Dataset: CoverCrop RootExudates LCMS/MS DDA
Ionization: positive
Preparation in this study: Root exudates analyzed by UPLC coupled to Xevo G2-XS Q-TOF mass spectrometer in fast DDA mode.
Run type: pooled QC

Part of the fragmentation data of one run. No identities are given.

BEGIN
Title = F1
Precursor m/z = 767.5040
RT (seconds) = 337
# peak_mz	Int.
767.514	999
751.476	77
177.115	26
749.537	25
575.380	21
663.430	18
684.287	18
732.529	17
133.081	16
133.090	16
265.164	15
725.361	14
631.935	13
665.941	12
END

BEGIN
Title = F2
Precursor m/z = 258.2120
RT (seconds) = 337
# peak_mz	Int.
100.112	999
142.160	847
100.120	301
189.074	171
231.097	124
160.077	121
146.101	108
240.179	103
143.158	89
143.165	89
184.112	82
101.110	71
101.116	68
118.067	68
END

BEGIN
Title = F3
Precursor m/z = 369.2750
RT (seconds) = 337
# peak_mz	Int.
309.292	999
210.186	560
310.299	274
309.277	139
196.167	111
211.191	106
228.204	103
114.090	103
100.111	72
227.211	64
310.280	59
114.100	54
326.281	48
287.234	47
END

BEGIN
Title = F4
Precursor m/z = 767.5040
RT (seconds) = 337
# peak_mz	Int.
767.514	999
751.473	137
133.083	40
529.767	30
749.565	25
133.092	23
231.162	22
265.162	22
283.172	19
507.126	19
275.187	17
510.429	16
317.123	14
381.251	14
END

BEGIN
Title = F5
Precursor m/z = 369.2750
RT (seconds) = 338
# peak_mz	Int.
309.291	999
210.181	450
210.192	344
114.091	285
310.291	241
114.097	230
309.308	194
210.143	179
115.097	163
247.167	137
196.166	133
166.130	130
155.136	113
143.089	103
END

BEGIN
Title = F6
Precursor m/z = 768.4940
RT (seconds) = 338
# peak_mz	Int.
751.465	999
133.084	680
177.114	610
275.186	302
752.468	300
319.213	227
752.504	206
513.338	174
69.076	169
758.520	140
143.116	133
187.140	132
134.089	126
276.179	118
END

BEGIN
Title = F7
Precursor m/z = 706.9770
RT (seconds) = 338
# peak_mz	Int.
706.986	999
577.913	91
634.449	74
697.979	70
408.298	51
464.825	51
698.492	50
634.955	41
643.474	41
698.977	40
578.927	39
228.175	38
676.481	33
521.375	30
END

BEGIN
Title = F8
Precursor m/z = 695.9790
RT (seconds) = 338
# peak_mz	Int.
695.971	999
686.983	385
566.916	223
510.374	212
228.166	207
687.486	159
322.186	144
623.455	115
690.473	113
687.016	104
451.742	97
510.876	97
630.964	94
382.093	92
END

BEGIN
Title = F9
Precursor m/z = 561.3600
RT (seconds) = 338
# peak_mz	Int.
519.853	999
434.087	983
511.866	952
546.896	952
251.120	888
479.670	872
206.086	824
526.375	777
478.850	745
541.395	730
445.203	713
552.304	713
532.853	682
140.037	666
END

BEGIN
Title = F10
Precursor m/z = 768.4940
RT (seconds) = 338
# peak_mz	Int.
751.476	999
89.060	463
133.094	437
133.086	385
752.476	328
239.152	319
601.397	259
177.112	240
175.095	189
151.104	169
511.728	169
275.190	166
363.240	164
407.263	158
END

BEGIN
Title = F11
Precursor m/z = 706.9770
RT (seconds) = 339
# peak_mz	Int.
698.488	999
577.900	804
578.418	718
634.951	612
697.965	589
697.991	554
521.367	514
577.927	492
634.461	459
698.979	377
698.469	343
228.157	341
699.479	315
337.212	306
END

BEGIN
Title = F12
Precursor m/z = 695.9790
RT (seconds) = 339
# peak_mz	Int.
687.491	999
687.000	955
687.989	683
623.446	619
623.962	617
657.369	606
631.446	513
228.161	475
510.890	464
624.451	453
630.954	426
444.834	382
562.300	371
551.070	349
END
